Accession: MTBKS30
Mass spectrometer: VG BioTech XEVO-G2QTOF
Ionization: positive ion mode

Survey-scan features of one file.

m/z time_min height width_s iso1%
113.964 0.41 2.6e1 16 -
142.122 0.94 7.2e2 3 -
159.950 1.12 8.8e1 5 -
120.079 2.28 9.7e1 7 -
373.000 3.06 7.6e1 5 -
559.606 3.07 2.2e2 5 -
163.039 3.08 1.5e3 5 -
409.018 3.08 3.8e2 4 -
764.116 3.08 1.9e2 4 -
145.023 3.08 7.7e1 5 -
559.112 3.09 5.2e2 4 -
355.101 3.09 2.3e2 4 -
378.989 3.09 2.0e2 3 -
410.028 3.09 8.4e1 3 -
765.104 3.09 3.8e1 6 -
763.130 3.10 2.4e2 4 -
561.108 3.11 4.3e1 4 -
916.247 3.79 5.7e2 2 -
303.046 4.16 2.6e2 3 -
648.218 4.68 2.3e2 2 -
630.199 4.70 8.7e1 2 -
145.061 4.86 1.3e2 2 -
509.184 5.08 3.3e2 5 -
509.173 5.09 2.6e2 6 -
609.145 5.09 8.1e1 5 -
607.142 5.09 4.7e2 4 -
607.160 5.09 2.4e2 4 -
493.195 5.30 1.9e2 4 -
511.198 5.36 2.2e2 5 -
509.190 5.50 7.6e1 4 -
527.192 5.51 2.5e2 7 -
546.204 5.55 6.2e1 9 -
481.171 5.56 9.2e1 3 -
530.222 5.88 1.6e2 5 -
483.200 5.89 1.5e3 4 25
1137.372 5.89 1.2e3 4 56
1140.372 5.89 1.4e2 3 -
1137.328 5.90 3.1e2 5 -
1022.383 5.90 2.6e2 5 -
529.207 5.92 9.3e2 5 -
1040.381 5.92 1.0e2 2 -
1039.394 5.94 1.0e2 2 -
491.174 6.07 1.9e2 3 -
494.202 6.61 8.0e1 4 -
187.073 6.61 5.4e1 4 -
494.186 6.66 1.5e2 1 -
149.024 10.94 6.5e1 3 -
147.931 10.98 2.9e2 5 -
102.128 11.70 9.1e1 4 -
102.126 12.35 7.9e1 4 -
101.071 12.42 5.0e1 5 -
113.966 13.54 6.9e1 5 -
97.969 13.92 1.3e2 3 -
118.941 14.33 3.7e1 3 -
